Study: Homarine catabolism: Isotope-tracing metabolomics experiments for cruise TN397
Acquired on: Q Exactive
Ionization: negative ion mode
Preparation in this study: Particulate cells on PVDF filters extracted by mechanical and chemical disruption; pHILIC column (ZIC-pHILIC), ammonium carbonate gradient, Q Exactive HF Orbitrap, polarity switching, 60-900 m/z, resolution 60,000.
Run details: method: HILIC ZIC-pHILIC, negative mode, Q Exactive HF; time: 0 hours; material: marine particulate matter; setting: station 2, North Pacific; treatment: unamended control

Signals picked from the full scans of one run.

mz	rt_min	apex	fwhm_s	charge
205.1594	20.75	5.0e4	15	-
135.9816	20.75	4.6e4	7	-
61.0173	20.76	5.0e5	6	-
211.9120	20.76	4.6e4	11	-
114.0550	20.76	4.4e4	10	-
169.0512	20.79	5.0e4	7	-
164.9386	20.81	4.8e4	19	-
61.0359	20.82	1.3e5	19	-
109.9409	20.82	5.4e4	10	-
203.0566	20.82	4.7e4	6	-
115.0138	20.84	7.0e4	10	-
158.0715	20.84	4.9e4	104	-
212.2364	20.84	4.7e4	9	-
61.0012	20.86	3.1e5	7	-
214.0803	20.87	1.1e5	20	-
61.0087	20.87	1.1e5	8	-
99.0552	20.87	5.7e4	31	-
97.0032	20.87	5.7e4	24	-
177.0411	20.87	5.2e4	16	-
136.0142	20.87	4.3e4	9	-
84.0443	20.89	6.7e4	23	-
149.0347	20.89	5.0e4	20	-
153.0297	20.89	4.4e4	27	-
136.9391	20.90	1.2e5	6	-
88.9869	20.90	7.3e4	91	-
155.0354	20.90	4.9e4	22	-
91.0209	20.92	2.3e5	29	-
171.1383	20.93	5.9e4	80	-
217.0727	20.95	4.5e4	12	-
168.0771	20.96	4.6e4	6	-
115.0052	20.99	5.1e4	11	-
117.0192	21.01	9.4e4	6	-
108.0555	21.03	1.2e5	23	-
61.0430	21.03	5.8e4	60	-
147.0555	21.03	4.4e4	7	-
98.9656	21.06	4.6e5	6	-
124.0505	21.06	3.4e5	30	-
137.0346	21.06	2.3e5	136	-
96.0556	21.06	1.7e5	167	-
108.0385	21.06	1.0e5	11	-
94.0399	21.06	7.4e4	24	-
117.0447	21.06	6.2e4	16	-
203.0932	21.06	5.7e4	25	-
215.0094	21.06	4.9e4	13	-
126.0186	21.06	4.9e4	7	-
203.0570	21.06	4.9e4	13	-
213.0878	21.06	4.5e4	12	-
81.0446	21.07	5.3e5	94	-
105.0447	21.07	5.3e5	70	-
95.0239	21.07	5.2e5	42	-
107.0240	21.07	5.2e5	85	-
120.0556	21.07	4.7e5	58	-
93.0083	21.07	4.4e5	85	-
121.0509	21.07	4.4e5	218	-
107.0433	21.07	3.6e5	115	-
152.0456	21.07	1.4e5	32	-
133.0397	21.07	1.4e5	53	-
110.0429	21.07	1.3e5	31	-
164.0821	21.07	7.6e4	23	-
107.0369	21.07	7.4e4	19	-
183.0670	21.07	7.1e4	107	-
123.0301	21.07	6.2e4	19	-
112.0029	21.07	6.0e4	28	-
196.0624	21.07	5.0e4	9	-
225.0890	21.07	5.0e4	21	-
169.0512	21.07	4.4e4	24	-
148.0618	21.07	4.3e4	6	-
201.0777	21.09	9.1e4	12	-
165.0408	21.09	4.9e4	16	-
207.9527	21.09	4.4e4	5	-
61.0271	21.15	9.0e4	28	-
191.0932	21.15	7.2e4	11	-
115.0057	21.15	6.0e4	62	-
125.0710	21.15	4.7e4	26	-
98.9657	21.16	4.4e5	18	-
156.0558	21.16	6.0e4	45	-
205.1593	21.16	4.4e4	34	-
61.0362	21.18	1.1e5	23	-
61.0365	21.18	6.9e4	22	-
61.0038	21.18	6.1e4	13	-
200.0572	21.18	5.3e4	16	-
61.0011	21.23	3.9e5	6	-
161.0825	21.24	7.8e4	116	-
122.0237	21.24	5.5e4	15	-
149.0347	21.24	4.8e4	7	-
99.0076	21.24	4.7e4	57	-
214.0806	21.26	8.4e4	12	-
93.0194	21.26	5.4e4	26	-
141.0659	21.26	4.9e4	40	-
157.0110	21.27	7.0e4	9	-
61.0175	21.29	4.0e5	9	-
91.0209	21.29	2.1e5	226	-
93.0334	21.30	2.5e5	53	-
182.0563	21.30	4.9e4	10	-
112.0505	21.30	4.6e4	51	-
126.0186	21.33	4.5e4	43	-
137.0540	21.35	6.4e4	16	-
101.0597	21.38	2.0e5	140	-
139.0140	21.38	4.5e4	14	-
122.0237	21.40	4.6e4	11	-
